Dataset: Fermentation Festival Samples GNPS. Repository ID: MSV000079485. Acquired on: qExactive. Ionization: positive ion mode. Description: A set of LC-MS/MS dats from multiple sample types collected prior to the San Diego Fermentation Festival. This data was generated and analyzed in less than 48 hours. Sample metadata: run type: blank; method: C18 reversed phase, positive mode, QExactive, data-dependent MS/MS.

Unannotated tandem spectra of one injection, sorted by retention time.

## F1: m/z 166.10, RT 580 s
115.9643|13 / 124.0870|100 / 125.0711|11 / 125.0816|3 / 125.0908|4 / 142.9667|11 / 148.1121|13 / 151.0757|4 / 166.0974|61

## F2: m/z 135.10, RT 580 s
107.0494|13 / 107.0856|100 / 123.1182|6

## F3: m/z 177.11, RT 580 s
109.0761|6 / 119.0605|5 / 134.0715|5 / 136.0870|34 / 137.0949|8 / 149.0231|62 / 150.1028|7 / 159.0805|4 / 160.0867|21 / 177.1131|100

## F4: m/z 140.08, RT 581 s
111.0919|4 / 116.9720|100 / 122.0714|41 / 123.0555|5 / 123.0917|13 / 140.0817|76

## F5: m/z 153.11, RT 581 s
101.0115|4 / 109.0764|3 / 110.0715|10 / 111.0799|5 / 111.0918|18 / 112.0359|6 / 112.0871|100 / 117.9596|8 / 136.0868|27 / 153.1133|52

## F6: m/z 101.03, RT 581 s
101.0349|77 / 101.0713|100 / 101.0792|13 / 101.1077|27

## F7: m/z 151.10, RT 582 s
107.0858|4 / 109.0647|2 / 109.0761|8 / 110.0715|50 / 111.0793|67 / 124.0869|14 / 134.0712|10 / 151.0976|100

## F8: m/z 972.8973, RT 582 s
197.0112|13 / 198.9900|9 / 213.0063|37 / 214.9860|37 / 229.0010|100 / 230.9821|9 / 232.9960|18 / 247.0113|23 / 435.2761|20 / 937.8624|83

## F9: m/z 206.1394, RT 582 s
112.0872|3 / 148.0865|4 / 164.0933|7 / 189.1129|8 / 191.1427|100 / 206.1401|15

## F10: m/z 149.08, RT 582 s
105.0337|31 / 107.0605|13 / 108.0562|12 / 108.0685|15 / 109.0634|2 / 121.0284|24 / 121.1015|2 / 122.0713|51 / 140.0817|19 / 149.0820|100

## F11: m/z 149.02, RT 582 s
105.0339|23 / 107.0606|9 / 108.0559|12 / 108.0684|13 / 121.0285|15 / 121.1012|3 / 122.0714|52 / 132.0555|4 / 140.0815|14 / 149.0231|100

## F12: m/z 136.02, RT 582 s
107.0605|1 / 109.0110|2 / 109.0762|18 / 119.0603|4 / 121.0640|1 / 121.0890|1 / 121.1014|1 / 136.0214|100

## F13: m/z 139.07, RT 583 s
111.0810|8 / 111.0918|10 / 112.0869|13 / 115.9645|9 / 116.9727|41 / 121.0285|26 / 121.1012|12 / 122.0715|100 / 122.0797|21 / 122.0959|11

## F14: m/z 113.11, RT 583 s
113.0599|18 / 113.0713|65 / 113.0837|17 / 113.0905|87 / 113.1074|100

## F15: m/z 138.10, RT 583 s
110.0715|1 / 111.0916|7 / 120.0558|1 / 121.0762|33 / 138.1023|100

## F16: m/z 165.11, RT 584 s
107.0605|10 / 111.0919|16 / 122.0714|17 / 123.0669|14 / 123.0920|11 / 124.0870|71 / 125.0950|15 / 138.1026|11 / 148.0866|43 / 165.1132|100

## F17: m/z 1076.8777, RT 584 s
171.0140|21 / 213.0061|34 / 214.9854|33 / 229.0014|100 / 230.0013|24 / 247.0115|27 / 325.0779|21 / 601.4862|24 / 602.4860|43 / 770.6757|28

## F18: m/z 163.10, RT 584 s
105.0337|18 / 121.0763|7 / 122.0713|40 / 123.0792|14 / 132.0807|4 / 136.0866|15 / 140.0820|4 / 145.0649|4 / 146.0712|6 / 163.0975|100

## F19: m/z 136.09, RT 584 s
107.0599|3 / 108.0892|2 / 109.0108|4 / 109.0763|27 / 119.0605|5 / 121.0633|1 / 121.1013|2 / 136.0867|100

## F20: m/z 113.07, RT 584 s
113.0599|12 / 113.0712|69 / 113.0837|13 / 113.0904|79 / 113.1075|100

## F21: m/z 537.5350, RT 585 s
281.2946|23 / 282.2786|100 / 299.3049|15

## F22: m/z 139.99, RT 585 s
111.0919|5 / 112.0872|3 / 116.9720|100 / 122.0713|49 / 123.0554|5 / 123.0917|16

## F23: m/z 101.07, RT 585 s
101.0349|72 / 101.0713|100 / 101.0792|14 / 101.1076|33

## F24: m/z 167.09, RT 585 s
109.0762|20 / 110.0840|5 / 112.0872|4 / 124.0871|9 / 125.0822|100 / 126.1024|12 / 138.1024|4 / 149.0229|8 / 150.1024|39 / 167.0917|20

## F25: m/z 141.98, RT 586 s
100.0509|100 / 100.0873|22 / 100.9572|7 / 101.0714|7 / 111.0917|4 / 113.9639|12 / 118.9675|59 / 125.1076|10

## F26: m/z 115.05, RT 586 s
113.1340|7 / 115.0503|100

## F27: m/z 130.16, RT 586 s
112.9672|9 / 113.0986|5 / 113.1067|2 / 113.9639|41 / 130.1590|100

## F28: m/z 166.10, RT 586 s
115.9643|9 / 124.0869|100 / 125.0707|8 / 125.0904|3 / 142.9669|11 / 148.0863|4 / 148.1120|15 / 151.0751|5 / 166.0973|58

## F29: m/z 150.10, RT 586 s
108.0560|2 / 108.9043|11 / 109.0763|27 / 110.0840|22 / 122.9645|2 / 123.0748|2 / 123.0917|9 / 133.0759|8 / 135.0798|2 / 150.1023|100

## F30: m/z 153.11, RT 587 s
101.0115|4 / 110.0714|12 / 111.0800|6 / 111.0919|21 / 112.0360|5 / 112.0871|100 / 117.9596|7 / 135.9701|4 / 136.0867|31 / 153.1133|58
